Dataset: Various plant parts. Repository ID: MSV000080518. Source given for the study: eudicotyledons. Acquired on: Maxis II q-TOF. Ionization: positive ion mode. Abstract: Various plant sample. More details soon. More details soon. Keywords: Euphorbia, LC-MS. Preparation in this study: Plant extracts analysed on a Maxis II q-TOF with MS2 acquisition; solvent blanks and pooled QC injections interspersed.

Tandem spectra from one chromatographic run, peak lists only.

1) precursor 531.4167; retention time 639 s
m/z	Abund
95.085	12
109.100	16
111.086	10
121.099	11
159.111	11
199.148	12
227.127	9
229.152	9
233.155	12
293.157	11
327.233	8
361.315	33
421.328	29
437.326	8
453.344	12
455.358	9
495.366	10
495.398	8
513.354	12
514.370	9
515.414	9
531.412	100

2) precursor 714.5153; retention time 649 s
m/z	Abund
81.070	43
95.085	46
99.082	41
109.101	73
125.097	37
131.084	51
133.100	37
135.117	41
139.113	49
151.112	46
173.133	41
227.127	75
229.142	95
241.146	68
259.203	43
261.221	56
263.239	39
275.201	60
277.219	64
335.255	89
337.272	100
351.253	98

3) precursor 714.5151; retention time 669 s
m/z	Abund
81.071	54
83.085	57
93.070	89
95.084	55
109.101	81
121.100	71
133.101	59
135.117	57
139.112	63
159.117	61
161.130	54
165.126	62
173.127	56
229.143	52
241.142	80
261.221	100
267.159	57
275.201	62
335.258	98
351.254	56
435.275	74
489.364	58

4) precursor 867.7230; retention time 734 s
m/z	Abund
99.081	8
127.112	8
163.148	5
177.164	6
193.157	5
203.181	5
219.174	4
229.195	6
233.189	15
245.192	8
247.207	8
283.242	7
301.252	29
329.282	8
409.347	53
410.352	10
411.364	13
423.361	16
427.357	100
428.361	22
441.372	29
442.373	5

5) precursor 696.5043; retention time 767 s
m/z	Abund
81.070	56
93.071	62
95.085	62
107.087	53
109.102	87
111.082	57
121.100	100
133.103	75
145.100	84
147.116	54
149.132	55
159.119	53
161.134	92
259.208	53
275.201	78
277.219	72
293.216	84
333.237	56
335.256	88
351.262	54
611.473	80
627.460	97

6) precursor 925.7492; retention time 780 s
m/z	Abund
315.229	2
381.351	7
399.362	16
400.369	3
409.345	17
410.351	3
427.358	100
428.362	18
445.369	88
446.372	17
463.380	19
464.381	2
485.359	5

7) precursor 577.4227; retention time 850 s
m/z	Abund
95.084	78
125.102	50
127.015	75
133.100	47
145.100	55
151.057	52
159.116	52
161.132	82
163.148	44
165.125	44
173.131	48
175.158	64
187.149	69
189.162	65
190.178	46
191.177	65
231.140	62
239.176	60
285.261	45
437.353	100
531.421	45
543.414	46

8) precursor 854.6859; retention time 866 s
m/z	Abund
113.133	21
149.024	88
150.027	5
167.034	33
261.149	8
279.160	29
280.163	3
391.286	100
392.288	15
393.353	3
411.364	21
412.367	4
429.375	36
430.376	7
464.413	19
465.413	3

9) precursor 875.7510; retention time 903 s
m/z	Abund
383.369	3
393.353	18
394.357	3
411.366	100
412.368	14
429.375	18
430.378	3
447.386	12

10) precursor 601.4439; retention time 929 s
m/z	Abund
81.034	4
81.070	2
95.086	17
121.064	2
122.073	3
123.081	100
123.115	3
124.085	5
141.092	15
303.306	2
321.315	9
365.306	4
366.304	2
384.312	9
443.392	6
461.402	31
462.403	5
524.395	7
584.414	6

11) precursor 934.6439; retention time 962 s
m/z	Abund
219.175	5
415.177	15
471.240	23
527.303	40
528.306	9
581.241	18
583.365	9
619.292	5
637.304	29
638.308	7
639.427	8
675.355	9
693.367	45
694.370	13
731.418	14
732.421	5
749.432	100
750.434	22
805.493	17
806.495	5
861.555	5
934.644	62

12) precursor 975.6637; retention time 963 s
m/z	Abund
81.069	17
109.105	19
119.088	25
123.115	14
133.103	13
135.118	20
145.101	16
167.108	21
173.139	17
181.090	14
203.141	16
213.128	15
233.187	13
265.160	14
421.370	12
437.344	12
439.371	26
469.391	17
486.343	18
491.368	15
501.325	13
975.667	100

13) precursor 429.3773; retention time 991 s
m/z	Abund
149.098	1
163.113	7
165.093	36
166.096	2
175.112	1
177.092	2
191.107	2
201.128	1
205.124	4
219.139	3
233.155	2
247.170	1
261.186	1
275.202	1
289.218	2
303.233	2
317.251	1
331.264	1
373.311	1
401.344	2
411.364	2
429.378	100

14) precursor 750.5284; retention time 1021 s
m/z	Abund
161.130	5
165.129	5
183.043	14
259.206	19
277.216	29
313.278	15
351.253	16
385.212	5
421.272	8
459.258	10
477.262	9
493.401	6
507.402	8
571.477	39
572.474	10
589.485	100
589.553	7
590.492	27
607.502	13
697.487	13
715.494	66
716.495	17

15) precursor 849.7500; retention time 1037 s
m/z	Abund
95.085	4
109.102	5
127.112	4
149.132	4
177.165	28
189.165	10
191.180	10
195.175	9
203.181	14
205.196	3
217.195	7
219.213	5
221.190	4
231.210	5
245.226	3
257.225	4
297.259	3
299.275	4
407.369	61
408.372	10
425.380	100
426.382	21

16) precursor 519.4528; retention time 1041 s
m/z	Abund
81.034	16
83.083	22
93.070	15
95.088	18
109.069	16
141.092	21
148.043	15
163.112	29
165.126	32
177.159	14
193.197	18
217.192	15
253.187	17
259.175	15
366.255	19
367.344	15
411.360	16
411.417	16
414.669	15
468.317	16
503.416	26
519.449	100

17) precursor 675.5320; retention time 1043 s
m/z	Abund
95.093	26
123.082	88
135.123	37
139.049	28
144.093	31
165.131	38
167.108	83
191.175	26
193.122	22
199.139	68
203.177	24
233.174	27
273.186	32
313.273	100
314.272	45
337.261	24
338.277	45
467.380	48
468.375	28
519.397	20
575.507	23
599.459	25

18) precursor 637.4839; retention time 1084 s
m/z	Abund
95.087	60
109.102	53
121.101	74
123.082	52
135.117	53
137.132	44
145.101	96
147.116	77
149.132	48
151.112	60
161.132	71
163.148	100
173.130	58
175.149	81
177.166	51
187.151	56
189.128	41
469.373	91
601.492	53
602.504	69
603.496	56
637.488	72

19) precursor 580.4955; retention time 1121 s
m/z	Abund
161.097	100
162.101	7
175.115	5
201.129	2
203.108	98
204.112	6
217.159	16
219.106	3
221.119	4
259.170	16
276.169	2
473.399	19
529.464	36
530.466	10

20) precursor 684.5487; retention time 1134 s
m/z	Abund
99.082	5
125.099	4
127.075	10
133.102	4
147.115	4
149.061	5
151.112	4
153.090	5
173.133	5
191.145	11
209.155	100
210.160	4
239.057	47
239.094	3
240.061	6
257.065	5
295.123	10
313.131	3
407.252	4
425.253	5
481.324	3
537.384	3

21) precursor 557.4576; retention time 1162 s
m/z	Abund
88.076	5
95.087	20
97.100	10
111.115	4
123.081	40
123.111	3
124.087	3
141.092	100
142.096	4
151.149	2
165.163	2
277.292	4
417.375	10

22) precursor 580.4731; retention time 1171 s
m/z	Abund
109.101	9
123.116	8
135.123	8
137.093	8
149.132	12
159.116	4
161.131	8
163.147	9
175.147	11
177.163	12
189.163	6
203.144	7
205.159	12
205.193	4
229.195	9
247.208	15
271.237	7
315.270	20
409.382	20
421.386	5
423.362	100
424.361	15

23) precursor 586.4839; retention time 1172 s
m/z	Abund
97.104	3
139.075	5
165.091	34
166.091	3
175.114	2
313.274	5
327.248	2
429.373	100
429.430	3
430.381	97
430.438	2
431.387	33
432.398	3
551.500	3

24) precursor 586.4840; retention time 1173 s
m/z	Abund
139.075	3
163.111	3
165.091	29
429.372	90
430.381	100
431.385	33
432.392	4

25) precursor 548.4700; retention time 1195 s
m/z	Abund
93.070	28
95.084	9
111.114	5
121.064	53
123.080	33
135.119	7
139.074	59
139.096	4
139.145	5
141.090	22
191.186	5
201.162	6
215.179	8
257.225	27
261.145	11
275.236	100
276.241	9
349.309	5
363.330	5
391.354	41
392.357	7
531.433	8
